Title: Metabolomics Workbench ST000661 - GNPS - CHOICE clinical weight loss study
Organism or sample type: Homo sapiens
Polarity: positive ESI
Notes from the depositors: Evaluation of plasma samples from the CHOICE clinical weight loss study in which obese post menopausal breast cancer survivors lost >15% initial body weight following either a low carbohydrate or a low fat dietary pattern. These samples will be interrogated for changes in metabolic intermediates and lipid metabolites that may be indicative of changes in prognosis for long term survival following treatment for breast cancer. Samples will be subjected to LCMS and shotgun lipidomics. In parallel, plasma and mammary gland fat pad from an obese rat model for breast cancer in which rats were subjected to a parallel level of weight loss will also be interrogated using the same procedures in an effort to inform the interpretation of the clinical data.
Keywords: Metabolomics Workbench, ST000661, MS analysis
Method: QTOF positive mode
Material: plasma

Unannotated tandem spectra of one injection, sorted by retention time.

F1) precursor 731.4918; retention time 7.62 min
Ion m/z               relative abundance
-------------------------------------------
731.5007              9999
340.2910              7898
439.2132              4895
393.2861              3088
392.3082              2314
495.2534              1732
367.3235              1492
69.0450               647

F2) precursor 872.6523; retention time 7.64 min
Ion m/z               relative abundance
-------------------------------------------
872.6428              9999
814.6870              2539
184.0729              1313
813.5780              1045
814.6434              998
813.6750              570
86.0979               294
801.6536              283
689.5821              262
198.0886              231
801.6824              189
195.0302              93

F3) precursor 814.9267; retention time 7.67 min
Ion m/z               relative abundance
-------------------------------------------
184.0738              9999
185.0761              2705
796.6760              987
812.0980              829
125.0005              528
86.0986               200

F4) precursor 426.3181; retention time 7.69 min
Ion m/z               relative abundance
-------------------------------------------
426.3211              9999
417.3124              1365
264.2695              1338
162.9463              1302
180.9565              449
184.0736              170
86.0971               155
118.9196              137
136.9310              98

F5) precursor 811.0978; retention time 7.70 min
Ion m/z               relative abundance
-------------------------------------------
751.5775              9999
627.5847              7368
751.6104              1873
750.5789              1690
184.0714              1494
626.5840              1255
627.6114              580
628.5729              387
146.9851              281

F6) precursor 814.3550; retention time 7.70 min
Ion m/z               relative abundance
-------------------------------------------
184.0736              9999
795.6707              939
185.0746              529
796.6790              472
124.9990              450
811.0976              307
811.1191              246
812.1409              205
812.6046              184
811.0623              184

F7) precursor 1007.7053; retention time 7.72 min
Ion m/z               relative abundance
-------------------------------------------
813.6818              9999
1007.7094             2230
184.0736              1456

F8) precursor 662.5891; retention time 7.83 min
Ion m/z               relative abundance
-------------------------------------------
645.5443              9999
339.2870              9103
363.2878              8278
627.5273              7091
627.5458              5676
289.2531              2106
365.3047              1394
644.6030              842
271.2397              656
363.3114              632
337.2712              609
571.5137              476
183.1776              359
265.2438              324
247.2431              313
191.1794              306
69.0862               221
201.1609              188
109.1040              139
95.0858               129
367.3192              127
339.3196              122
261.2249              107

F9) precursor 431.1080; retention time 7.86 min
Ion m/z               relative abundance
-------------------------------------------
237.0839              9999
195.0377              6630
116.9686              2505
431.1095              622
134.9797              423
152.9942              265
114.9503              184

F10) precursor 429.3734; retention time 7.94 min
Ion m/z               relative abundance
-------------------------------------------
165.0908              9999
429.3788              9320
401.3409              4388
205.1237              3138
414.3478              2230
95.0893               534

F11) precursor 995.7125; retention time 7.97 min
Ion m/z               relative abundance
-------------------------------------------
801.6826              9999
995.7164              2759
184.0739              1460
799.1559              204

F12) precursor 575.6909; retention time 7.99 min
Ion m/z               relative abundance
-------------------------------------------
239.2346              9999

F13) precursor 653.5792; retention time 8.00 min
Ion m/z               relative abundance
-------------------------------------------
653.5716              9999
59.0647               2195
338.2803              1477
635.6149              1214
355.3225              605
265.2568              523
59.0752               494

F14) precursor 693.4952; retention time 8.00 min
Ion m/z               relative abundance
-------------------------------------------
693.4966              9999
633.4723              4628
321.2121              4289
377.2428              1173
295.1966              640
339.2236              352
633.4392              350
363.2260              265
565.4742              248
369.2318              200
295.2146              149
395.2436              138

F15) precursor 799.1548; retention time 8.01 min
Ion m/z               relative abundance
-------------------------------------------
411.0454              9999
217.0189              4887
605.0740              2467
799.1438              679
587.0621              566
409.7548              441
393.0297              432
587.0446              339
605.1100              306
781.0816              131

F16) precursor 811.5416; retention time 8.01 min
Ion m/z               relative abundance
-------------------------------------------
617.5081              9999
811.5405              4748
217.0179              4567
184.0735              1196
793.6739              944
631.6192              610
617.1811              420
752.5878              361
809.0748              335
752.5226              313
628.5901              309
617.5779              266
752.6050              220
616.5674              205
262.2527              172
618.0259              133
626.8275              107
612.5883              106
617.1655              103

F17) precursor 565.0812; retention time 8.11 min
Ion m/z               relative abundance
-------------------------------------------
371.0540              9999
195.0356              2683
329.0074              1496
565.0791              1000
310.9992              511
116.9684              422
353.0410              363
268.9523              322
294.9987              126
210.9107              107

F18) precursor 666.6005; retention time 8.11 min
Ion m/z               relative abundance
-------------------------------------------
666.5972              9999
631.5533              3017
369.3504              1648
195.0362              1078
365.3073              983
648.6195              873
340.2923              791
338.2758              788
649.5773              655
631.5803              646
339.2852              474
327.2195              465
341.2909              317
367.3079              274
220.1788              254

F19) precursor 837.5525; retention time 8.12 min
Ion m/z               relative abundance
-------------------------------------------
778.6062              9999
654.6146              6090
643.5256              4480
837.5560              1829
217.0172              1586
643.5814              354
776.1362              299
614.6203              259
632.6243              242

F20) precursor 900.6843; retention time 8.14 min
Ion m/z               relative abundance
-------------------------------------------
900.6747              9999
841.6005              1283
717.6147              420
184.0730              231
86.0992               71
695.6600              70
897.7977              70
840.6808              54

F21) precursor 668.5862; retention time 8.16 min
Ion m/z               relative abundance
-------------------------------------------
668.5897              9999
650.6464              4033
282.2796              1074
300.2859              1051
632.6370              365
264.2636              321
318.3052              282
632.6735              199

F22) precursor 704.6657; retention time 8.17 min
Ion m/z               relative abundance
-------------------------------------------
704.6559              9999
184.0723              6576
59.0660               2741
313.2792              1703
59.0800               1294
185.0772              327

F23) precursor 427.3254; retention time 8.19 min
Ion m/z               relative abundance
-------------------------------------------
427.3239              9999
232.9843              5356
162.9468              5151
418.3167              2153
264.2683              1711
116.9727              1138
118.9298              765
222.0213              523

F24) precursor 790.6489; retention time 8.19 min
Ion m/z               relative abundance
-------------------------------------------
493.3887              9999
601.5122              8495
184.0747              7958
491.3810              6213
601.5308              2427
185.0719              2019
605.5585              1623
605.5366              1218
517.3895              750
493.4121              733

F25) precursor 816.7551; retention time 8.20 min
Ion m/z               relative abundance
-------------------------------------------
184.0737              9999
185.0763              2377
798.6927              814
814.1099              705
125.0000              389
86.0987               139

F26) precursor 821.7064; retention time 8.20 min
Ion m/z               relative abundance
-------------------------------------------
821.7032              9999
762.6334              2020
184.0736              1255
638.6463              859
185.0758              431
816.6939              247
798.6730              153
819.0681              144
608.6274              142
819.1658              103
125.0009              81
166.0621              51

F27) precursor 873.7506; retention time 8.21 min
Ion m/z               relative abundance
-------------------------------------------
815.6950              9999
184.0730              2043
873.7480              1219
814.5786              188
813.1090              100

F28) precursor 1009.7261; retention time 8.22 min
Ion m/z               relative abundance
-------------------------------------------
815.6945              9999
1009.7234             2536
184.0728              1280

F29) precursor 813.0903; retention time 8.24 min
Ion m/z               relative abundance
-------------------------------------------
619.0115              9999
265.2725              6278
184.0747              5453
630.6189              5295
632.6472              4477
631.6187              4472
618.0026              4425
795.0612              3716
442.9881              2081
264.2724              1608
442.9792              1249
810.0305              563
633.6322              498
600.9951              485
515.8933              449

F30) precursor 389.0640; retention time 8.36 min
Ion m/z               relative abundance
-------------------------------------------
195.0354              9999
116.9683              3899
371.0545              1767
389.0647              693
134.9793              507
152.9893              195
329.0022              176
